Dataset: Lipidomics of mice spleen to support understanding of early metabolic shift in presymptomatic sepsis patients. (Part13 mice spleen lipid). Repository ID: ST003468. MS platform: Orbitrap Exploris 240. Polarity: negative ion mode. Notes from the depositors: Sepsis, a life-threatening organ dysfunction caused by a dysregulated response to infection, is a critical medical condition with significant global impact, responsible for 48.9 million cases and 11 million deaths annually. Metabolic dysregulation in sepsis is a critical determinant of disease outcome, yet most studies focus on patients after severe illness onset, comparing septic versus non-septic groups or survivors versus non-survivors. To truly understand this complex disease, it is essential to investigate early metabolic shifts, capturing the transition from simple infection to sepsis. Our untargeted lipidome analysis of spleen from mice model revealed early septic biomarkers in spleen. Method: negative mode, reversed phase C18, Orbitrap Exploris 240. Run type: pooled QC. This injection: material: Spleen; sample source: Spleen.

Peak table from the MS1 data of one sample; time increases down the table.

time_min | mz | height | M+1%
0.65 | 507.983 | 2.7e5 | 36
0.66 | 535.996 | 1.6e6 | 47
0.66 | 459.998 | 1.4e6 | 30
0.66 | 384.000 | 1.2e6 | 26
0.66 | 385.961 | 9.2e5 | 20
0.66 | 339.955 | 8.8e5 | 18
0.66 | 225.008 | 4.9e5 | -
0.66 | 225.025 | 4.8e5 | -
0.66 | 355.047 | 4.5e5 | 20
0.66 | 387.000 | 3.9e5 | 21
0.66 | 479.030 | 3.3e5 | 25
0.66 | 342.992 | 2.7e5 | -
0.67 | 328.995 | 1.6e6 | 12
0.67 | 309.963 | 1.5e6 | 15
0.67 | 375.932 | 8.8e5 | 20
0.67 | 329.927 | 7.8e5 | 18
0.67 | 282.010 | 7.7e5 | -
0.67 | 301.931 | 5.0e5 | 11
0.67 | 241.039 | 4.1e5 | -
0.67 | 360.828 | 2.7e5 | -
0.67 | 431.045 | 2.6e5 | -
0.68 | 299.934 | 1.3e6 | -
0.68 | 319.080 | 1.0e6 | 18
0.69 | 610.015 | 6.4e5 | 52
0.71 | 490.993 | 5.2e5 | -
0.71 | 534.018 | 3.9e5 | 41
0.71 | 210.950 | 3.8e5 | -
0.71 | 221.025 | 3.2e5 | -
0.71 | 401.950 | 2.7e5 | -
0.72 | 400.859 | 8.1e5 | -
0.72 | 304.958 | 5.4e5 | -
0.72 | 402.857 | 5.3e5 | -
0.72 | 411.979 | 4.0e5 | 31
0.72 | 256.955 | 3.8e5 | -
0.72 | 441.919 | 3.2e5 | -
0.73 | 684.034 | 2.3e6 | 57
0.73 | 323.970 | 1.2e6 | 14
0.73 | 398.861 | 5.6e5 | -
0.73 | 433.006 | 5.1e5 | 34
0.73 | 371.041 | 3.1e5 | -
0.73 | 210.884 | 3.1e5 | -
0.74 | 298.047 | 2.5e6 | -
0.74 | 299.043 | 1.5e6 | 18
0.74 | 267.002 | 8.2e5 | -
0.74 | 317.037 | 5.0e5 | -
0.74 | 420.250 | 4.9e5 | -
0.74 | 374.244 | 4.0e5 | -
0.74 | 203.082 | 3.8e5 | -
0.74 | 351.034 | 3.7e5 | -
0.74 | 397.002 | 3.6e5 | -
0.74 | 269.000 | 3.5e5 | -
0.74 | 212.882 | 3.1e5 | -
0.74 | 253.144 | 3.1e5 | -
0.74 | 489.972 | 2.8e5 | 44
0.74 | 209.155 | 2.7e5 | -
0.74 | 494.902 | 2.6e5 | -
0.75 | 224.027 | 2.0e6 | 10
0.75 | 338.984 | 1.9e6 | -
0.75 | 226.007 | 1.2e6 | -
0.75 | 315.058 | 1.2e6 | 17
0.75 | 381.986 | 1.0e6 | 22
0.75 | 433.964 | 9.6e5 | 32
0.75 | 474.886 | 6.2e5 | 39
0.75 | 373.045 | 6.0e5 | -
0.75 | 327.034 | 6.0e5 | -
0.75 | 339.056 | 4.3e5 | -
0.75 | 203.074 | 3.8e5 | -
0.75 | 451.969 | 3.6e5 | -
0.75 | 476.011 | 3.0e5 | -
0.75 | 606.041 | 2.9e5 | -
0.75 | 429.049 | 2.9e5 | -
0.75 | 492.906 | 2.8e5 | 86
0.75 | 477.884 | 2.7e5 | -
0.77 | 503.084 | 2.2e6 | 39
0.77 | 484.914 | 1.9e6 | 32
0.77 | 225.025 | 1.8e6 | -
0.77 | 530.042 | 1.4e6 | 43
0.77 | 459.980 | 1.2e6 | 35
0.77 | 227.004 | 1.1e6 | -
0.77 | 203.087 | 9.3e5 | -
0.77 | 487.913 | 8.8e5 | 44
0.77 | 240.059 | 7.6e5 | -
0.77 | 241.056 | 6.6e5 | -
0.77 | 357.013 | 6.0e5 | 37
0.77 | 405.011 | 5.9e5 | 33
0.77 | 328.955 | 5.5e5 | -
0.77 | 329.029 | 4.9e5 | -
0.77 | 423.936 | 4.0e5 | -
0.77 | 482.919 | 3.2e5 | -
0.77 | 384.950 | 2.8e5 | -
0.77 | 400.972 | 2.8e5 | -
0.77 | 744.001 | 2.7e5 | -
0.78 | 449.951 | 1.2e6 | 30
0.78 | 399.035 | 6.4e5 | -
0.78 | 517.986 | 5.6e5 | 39
0.78 | 439.922 | 3.6e5 | -
0.78 | 330.953 | 3.1e5 | -
0.78 | 579.083 | 2.6e5 | 58
0.79 | 363.924 | 1.2e6 | 22
0.79 | 414.995 | 8.0e5 | -
